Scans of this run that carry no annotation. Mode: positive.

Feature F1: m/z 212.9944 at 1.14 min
Peak          mass          Abundance [%]
=========================================
1             49.9718       11
2             97.9918       12
3             106.9979      12
4             116.0026      35
5             125.9844      15
6             135.0513      22
7             136.9988      46
8             146.0039      100
9             176.0061      31
10            194.9574      11

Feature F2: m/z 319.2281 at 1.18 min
Peak          mass          Abundance [%]
=========================================
1             162.9706      100
2             164.9632      12
3             180.9834      33
4             181.9965      8
5             209.9826      7
6             220.9200      9
7             240.9862      68
8             241.9920      11
9             242.9814      13
10            259.9990      8

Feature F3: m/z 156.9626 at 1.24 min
Peak          mass          Abundance [%]
=========================================
1             97.9578       11
2             97.9931       48
3             106.9980      87
4             107.9949      23
5             116.0039      100
6             116.9737      13
7             137.0002      42
8             137.9999      15
9             146.0047      87
10            148.0060      14

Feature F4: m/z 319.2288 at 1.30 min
Peak          mass          Abundance [%]
=========================================
1             137.0008      6
2             146.0039      5
3             162.9719      100
4             163.9762      8
5             180.9823      26
6             209.9827      5
7             240.9862      45
8             241.9869      7
9             242.9817      6
10            258.9933      5

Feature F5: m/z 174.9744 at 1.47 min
Peak          mass          Abundance [%]
=========================================
1             97.9918       32
2             106.9979      100
3             108.9923      15
4             116.0030      55
5             125.0078      22
6             136.9997      44
7             146.0051      69
8             147.0021      10
9             156.9624      18
10            158.9690      12

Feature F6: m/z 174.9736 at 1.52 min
Peak          mass          Abundance [%]
=========================================
1             97.9939       31
2             106.9990      48
3             116.0027      100
4             132.0035      12
5             134.9376      12
6             136.9981      45
7             146.0056      54
8             156.9611      22
9             158.9681      17
10            174.9706      25

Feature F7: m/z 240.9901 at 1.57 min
Peak          mass          Abundance [%]
=========================================
1             162.9715      100
2             179.1214      10
3             180.9837      37
4             199.0058      9
5             199.9531      8
6             204.0038      10
7             210.1329      10
8             210.9791      8
9             238.9820      8
10            239.2025      10

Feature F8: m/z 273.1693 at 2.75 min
Peak          mass          Abundance [%]
=========================================
1             123.0080      76
2             151.0444      72
3             153.0397      72
4             162.9711      79
5             169.0177      94
6             186.0141      73
7             194.9872      73
8             197.1121      100
9             249.9123      77
10            271.1545      92

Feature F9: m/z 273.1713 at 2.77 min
Peak          mass          Abundance [%]
=========================================
1             115.0399      26
2             140.1405      25
3             154.8625      24
4             193.0801      55
5             196.9864      24
6             197.0758      26
7             197.1206      25
8             204.0635      24
9             258.1156      28
10            271.1526      100

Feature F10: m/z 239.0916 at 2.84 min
Peak          mass          Abundance [%]
=========================================
1             139.0375      9
2             162.9698      19
3             180.9791      26
4             190.0781      8
5             199.0564      8
6             203.9972      11
7             209.0666      12
8             233.0883      13
9             237.1070      11
10            239.0886      100

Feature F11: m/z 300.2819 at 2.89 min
Peak          mass          Abundance [%]
=========================================
1             140.1412      67
2             146.0759      73
3             188.0554      71
4             209.0059      66
5             219.0927      67
6             221.1171      100
7             241.1083      72
8             259.0658      69
9             264.2322      67
10            297.9898      67

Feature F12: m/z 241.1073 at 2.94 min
Peak          mass          Abundance [%]
=========================================
1             125.0340      22
2             131.1040      23
3             133.1126      23
4             162.9719      100
5             165.0869      28
6             180.9843      25
7             201.0663      21
8             207.0912      21
9             211.0581      25
10            239.0848      70

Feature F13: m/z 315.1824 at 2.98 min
Peak          mass          Abundance [%]
=========================================
1             137.0636      41
2             141.0655      30
3             152.9952      29
4             205.1001      32
5             222.0841      29
6             239.0825      58
7             255.8816      29
8             273.1331      33
9             313.1069      46
10            313.1522      100

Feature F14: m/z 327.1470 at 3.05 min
Peak          mass          Abundance [%]
=========================================
1             147.9729      54
2             174.0748      58
3             177.0204      56
4             208.1177      71
5             223.0960      100
6             233.1246      55
7             260.0470      63
8             261.1073      71
9             270.1216      54
10            285.2818      87

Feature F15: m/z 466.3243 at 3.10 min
Peak          mass          Abundance [%]
=========================================
1             147.1125      9
2             319.2415      13
3             337.2498      20
4             338.2527      7
5             412.2817      100
6             413.2863      21
7             430.2931      62
8             431.2943      22
9             448.3036      13
10            449.3091      11

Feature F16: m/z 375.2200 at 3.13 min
Peak          mass          Abundance [%]
=========================================
1             147.0761      16
2             151.0712      16
3             163.1134      16
4             173.0994      16
5             174.0644      17
6             207.0912      16
7             273.1431      27
8             295.1738      18
9             315.0531      19
10            373.1983      100

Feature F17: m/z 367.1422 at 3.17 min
Peak          mass          Abundance [%]
=========================================
1             121.0577      46
2             203.1403      53
3             221.1151      50
4             289.1389      100
5             319.1951      51
6             327.1145      49
7             329.1725      57
8             348.1744      53
9             349.1980      47
10            365.1873      91

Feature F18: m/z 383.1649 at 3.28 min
Peak          mass          Abundance [%]
=========================================
1             119.0467      24
2             185.0912      15
3             192.1372      100
4             206.0786      10
5             284.1736      10
6             291.1106      10
7             301.1009      10
8             305.6772      10
9             347.2099      10
10            383.1641      24

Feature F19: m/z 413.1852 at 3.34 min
Peak          mass          Abundance [%]
=========================================
1             105.0698      53
2             137.1314      34
3             215.1802      32
4             235.1334      34
5             241.0530      36
6             284.1165      33
7             309.1272      100
8             333.1494      37
9             371.1868      33
10            411.1960      37

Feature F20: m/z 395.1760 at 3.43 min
Peak          mass          Abundance [%]
=========================================
1             159.1013      33
2             195.0899      39
3             207.1054      33
4             247.1192      33
5             255.1432      33
6             295.1703      39
7             329.1185      33
8             382.1564      33
9             393.1602      55
10            393.2247      100

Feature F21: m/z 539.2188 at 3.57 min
Peak          mass          Abundance [%]
=========================================
1             317.8290      63
2             341.1172      63
3             365.1489      59
4             377.2047      57
5             433.6506      63
6             451.1994      61
7             483.1552      64
8             498.4868      100
9             507.4725      70
10            507.5039      59

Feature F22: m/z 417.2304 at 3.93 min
Peak          mass          Abundance [%]
=========================================
1             119.0854      89
2             139.0798      51
3             173.1335      47
4             207.0970      65
5             275.1634      100
6             303.1526      48
7             332.1956      65
8             356.0777      48
9             373.1954      62
10            415.2086      59

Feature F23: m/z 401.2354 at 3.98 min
Peak          mass          Abundance [%]
=========================================
1             209.1297      24
2             249.1072      21
3             249.7485      23
4             282.9064      23
5             291.1000      23
6             303.0550      21
7             341.0691      23
8             399.1809      20
9             399.2086      100
10            399.2414      29

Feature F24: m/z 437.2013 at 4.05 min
Peak          mass          Abundance [%]
=========================================
1             196.0626      24
2             235.9013      24
3             267.0685      26
4             335.0236      28
5             343.6618      25
6             347.0500      24
7             368.8892      26
8             389.1613      23
9             390.1785      25
10            401.2241      100

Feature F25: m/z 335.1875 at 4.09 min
Peak          mass          Abundance [%]
=========================================
1             122.0585      42
2             161.0963      30
3             186.1320      33
4             249.1893      32
5             253.1576      40
6             299.1917      38
7             317.2112      40
8             319.2289      34
9             333.1272      31
10            333.2030      100

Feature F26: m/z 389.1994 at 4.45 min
Peak          mass          Abundance [%]
=========================================
1             149.0205      58
2             151.0341      55
3             281.1839      54
4             303.1129      50
5             345.2021      64
6             346.2041      55
7             357.2006      40
8             373.2354      38
9             387.2074      100
10            387.2537      50

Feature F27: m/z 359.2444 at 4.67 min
Peak          mass          Abundance [%]
=========================================
1             105.0677      38
2             119.0818      40
3             133.0667      46
4             156.9498      51
5             161.0987      43
6             234.0708      41
7             309.8986      39
8             315.9687      42
9             356.2091      42
10            357.2047      100

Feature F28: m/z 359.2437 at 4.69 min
Peak          mass          Abundance [%]
=========================================
1             97.0655       35
2             123.1142      38
3             130.0783      35
4             139.1138      36
5             163.1212      40
6             276.9064      40
7             339.3810      47
8             341.2720      33
9             352.7021      33
10            357.2056      100

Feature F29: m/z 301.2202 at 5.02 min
Peak          mass          Abundance [%]
=========================================
1             119.0847      12
2             133.1016      8
3             145.0995      15
4             147.1183      10
5             163.1086      11
6             219.1313      8
7             241.1951      9
8             283.2096      9
9             299.1521      14
10            301.2157      100

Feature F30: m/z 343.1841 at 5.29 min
Peak          mass          Abundance [%]
=========================================
1             145.0623      10
2             159.1137      9
3             171.1197      9
4             174.1218      11
5             208.1002      9
6             215.1271      9
7             229.0697      9
8             300.1682      10
9             323.1974      12
10            341.2062      100

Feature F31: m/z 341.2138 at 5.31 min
Peak          mass          Abundance [%]
=========================================
1             141.0655      8
2             142.0625      9
3             174.0932      9
4             211.0598      9
5             219.1190      8
6             263.1310      7
7             277.1808      7
8             323.1972      25
9             324.2001      11
10            339.1922      100

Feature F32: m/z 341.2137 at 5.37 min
Peak          mass          Abundance [%]
=========================================
1             131.0811      10
2             197.0336      9
3             218.1095      10
4             229.0712      14
5             237.0736      10
6             279.0595      9
7             299.1660      9
8             323.1941      34
9             324.2039      11
10            339.1916      100

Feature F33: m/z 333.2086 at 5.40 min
Peak          mass          Abundance [%]
=========================================
1             206.1245      35
2             207.0977      100
3             229.0778      50
4             234.1408      25
5             247.1319      30
6             287.1622      58
7             313.1718      34
8             315.1891      24
9             331.1830      31
10            333.2066      52

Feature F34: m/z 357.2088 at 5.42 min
Peak          mass          Abundance [%]
=========================================
1             190.0968      9
2             229.1187      37
3             233.1149      12
4             269.1459      15
5             270.1577      100
6             271.1596      25
7             287.1561      8
8             311.1595      27
9             312.1613      8
10            339.1612      10

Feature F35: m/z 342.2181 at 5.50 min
Peak          mass          Abundance [%]
=========================================
1             131.0811      44
2             147.1195      45
3             168.0563      43
4             193.1030      45
5             237.0798      46
6             249.0728      48
7             299.1972      49
8             323.1957      78
9             324.1997      70
10            340.1916      100

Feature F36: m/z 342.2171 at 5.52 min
Peak          mass          Abundance [%]
=========================================
1             109.1025      34
2             119.0796      26
3             174.1328      33
4             185.0138      25
5             186.1254      32
6             215.0634      26
7             263.0893      29
8             323.1976      100
9             340.1941      46
10            342.2135      71

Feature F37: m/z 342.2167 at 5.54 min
Peak          mass          Abundance [%]
=========================================
1             105.0657      30
2             121.0994      22
3             133.0598      22
4             136.1147      20
5             183.1262      20
6             189.0450      18
7             277.1794      100
8             301.2010      18
9             323.2025      38
10            324.2007      18

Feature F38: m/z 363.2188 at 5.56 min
Peak          mass          Abundance [%]
=========================================
1             128.0567      35
2             181.1009      51
3             182.0987      35
4             213.2343      33
5             283.2148      34
6             307.1474      35
7             319.1682      33
8             333.1577      36
9             347.2506      35
10            361.2341      100

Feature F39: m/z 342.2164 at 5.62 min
Peak          mass          Abundance [%]
=========================================
1             135.1123      8
2             137.0569      32
3             144.0886      8
4             161.0926      9
5             203.1800      8
6             249.1817      12
7             277.1772      100
8             278.1808      29
9             323.1954      24
10            340.2005      11

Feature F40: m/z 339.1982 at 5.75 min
Peak          mass          Abundance [%]
=========================================
1             176.0580      40
2             185.1328      39
3             206.1141      100
4             264.1104      40
5             277.1773      39
6             303.2321      41
7             313.1447      44
8             323.1894      54
9             336.2527      60
10            337.1841      61

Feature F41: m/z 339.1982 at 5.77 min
Peak          mass          Abundance [%]
=========================================
1             137.0576      45
2             171.0366      48
3             187.1421      51
4             202.1654      44
5             206.1132      61
6             231.1685      47
7             277.1111      51
8             277.1744      100
9             317.1618      50
10            337.1399      60

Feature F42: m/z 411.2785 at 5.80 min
Peak          mass          Abundance [%]
=========================================
1             113.0185      37
2             156.0365      100
3             157.0383      17
4             169.0490      37
5             240.1310      62
6             269.1330      40
7             281.1334      69
8             282.1363      33
9             283.0936      54
10            393.2578      47

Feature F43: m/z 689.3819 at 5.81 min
Peak          mass          Abundance [%]
=========================================
1             190.0949      11
2             191.0637      30
3             195.0953      10
4             213.1247      23
5             231.0979      27
6             339.1601      14
7             355.1512      11
8             357.2021      100
9             358.2058      15
10            373.1659      12

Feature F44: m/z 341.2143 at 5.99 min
Peak          mass          Abundance [%]
=========================================
1             127.8382      25
2             187.0797      23
3             207.1284      21
4             227.0983      46
5             231.0840      22
6             251.0967      22
7             301.2320      24
8             321.1411      24
9             339.1898      100
10            339.2446      42

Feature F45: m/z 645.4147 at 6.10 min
Peak          mass          Abundance [%]
=========================================
1             207.0968      45
2             208.0973      6
3             247.1311      9
4             316.1600      6
5             317.2072      8
6             318.2076      8
7             333.1705      12
8             335.2186      100
9             336.2221      29
10            505.2987      8

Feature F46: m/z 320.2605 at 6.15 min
Peak          mass          Abundance [%]
=========================================
1             105.0677      37
2             119.0818      34
3             141.0669      35
4             147.0762      40
5             207.0980      39
6             217.1555      35
7             301.2151      100
8             303.2311      33
9             318.2098      34
10            318.2388      41

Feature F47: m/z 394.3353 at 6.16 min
Peak          mass          Abundance [%]
=========================================
1             201.1312      23
2             211.1525      25
3             297.2416      23
4             319.2368      22
5             359.2729      30
6             364.2822      47
7             367.2895      22
8             377.2839      22
9             378.2842      27
10            392.3078      100

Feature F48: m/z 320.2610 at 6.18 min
Peak          mass          Abundance [%]
=========================================
1             105.0659      28
2             119.0839      23
3             145.0972      23
4             203.1436      29
5             205.1191      25
6             223.1661      27
7             283.2054      36
8             301.2163      82
9             302.2173      29
10            318.2068      100

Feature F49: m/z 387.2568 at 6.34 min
Peak          mass          Abundance [%]
=========================================
1             115.9638      19
2             145.0961      19
3             153.0888      21
4             233.1094      19
5             305.9169      19
6             342.8837      19
7             366.1914      20
8             385.1080      23
9             385.2327      100
10            385.2937      52

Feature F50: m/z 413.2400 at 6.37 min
Peak          mass          Abundance [%]
=========================================
1             158.0010      62
2             171.0098      62
3             189.9894      35
4             217.1933      44
5             242.0932      100
6             257.0742      53
7             271.0971      52
8             274.0865      40
9             395.2213      38
10            395.2906      57

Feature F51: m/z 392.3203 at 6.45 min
Peak          mass          Abundance [%]
=========================================
1             109.0607      55
2             161.1313      61
3             185.1217      59
4             227.0440      65
5             243.1414      80
6             265.1631      54
7             283.1640      81
8             317.2148      61
9             365.2242      59
10            377.2953      100

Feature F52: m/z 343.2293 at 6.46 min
Peak          mass          Abundance [%]
=========================================
1             146.9164      9
2             171.1092      8
3             189.1621      9
4             243.1737      9
5             301.1424      20
6             302.1442      8
7             323.1478      10
8             327.2202      11
9             341.2050      65
10            341.2645      100

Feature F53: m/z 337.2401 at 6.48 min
Peak          mass          Abundance [%]
=========================================
1             149.0905      100
2             150.0927      12
3             190.1215      10
4             194.1265      45
5             199.1483      10
6             209.1130      11
7             223.1297      16
8             249.1451      13
9             303.2347      10
10            319.2202      16

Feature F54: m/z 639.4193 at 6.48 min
Peak          mass          Abundance [%]
=========================================
1             141.0486      60
2             142.0574      68
3             170.0886      65
4             200.0988      62
5             203.1341      62
6             226.9478      64
7             301.1430      70
8             365.1326      100
9             510.2188      62
10            637.3649      92

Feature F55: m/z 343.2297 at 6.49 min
Peak          mass          Abundance [%]
=========================================
1             226.1599      9
2             257.1010      11
3             283.0428      9
4             301.1359      37
5             302.1396      17
6             303.1584      9
7             336.2007      10
8             341.2069      60
9             341.2643      100
10            343.2247      16

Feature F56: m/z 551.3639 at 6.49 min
Peak          mass          Abundance [%]
=========================================
1             153.0466      62
2             155.0717      65
3             183.1364      72
4             221.1148      64
5             223.0725      62
6             235.1285      63
7             271.1493      100
8             325.1906      78
9             400.3158      62
10            416.1924      64

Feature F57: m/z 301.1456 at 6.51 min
Peak          mass          Abundance [%]
=========================================
1             121.0991      59
2             129.0651      83
3             143.0835      95
4             161.1321      86
5             169.1001      85
6             173.0990      100
7             203.1016      75
8             255.2099      59
9             285.2170      67
10            299.2398      86

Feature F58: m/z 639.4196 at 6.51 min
Peak          mass          Abundance [%]
=========================================
1             145.0959      54
2             301.1368      100
3             302.1402      87
4             320.1959      58
5             337.2319      58
6             359.4199      55
7             363.2753      62
8             365.2887      94
9             376.2225      56
10            429.2424      58

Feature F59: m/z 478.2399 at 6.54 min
Peak          mass          Abundance [%]
=========================================
1             55.0105       76
2             104.9922      85
3             173.0731      72
4             234.0798      84
5             250.1796      77
6             257.1536      72
7             275.1125      100
8             356.2352      83
9             425.3385      79
10            476.3016      77

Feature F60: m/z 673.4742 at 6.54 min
Peak          mass          Abundance [%]
=========================================
1             191.0632      33
2             235.1285      19
3             257.1103      16
4             337.2313      20
5             338.2391      23
6             359.2144      100
7             360.2201      28
8             361.2308      28
9             362.1954      17
10            376.1960      17

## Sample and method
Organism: Cyanobacteria
MS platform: maXis
Study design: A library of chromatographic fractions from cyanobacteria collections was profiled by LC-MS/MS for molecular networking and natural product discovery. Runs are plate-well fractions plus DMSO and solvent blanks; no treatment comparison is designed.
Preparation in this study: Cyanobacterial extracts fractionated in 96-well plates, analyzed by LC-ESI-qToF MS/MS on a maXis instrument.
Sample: method: LC-ESI-qToF MS/MS, maXis
Dataset: Cyanobacteria
Accession: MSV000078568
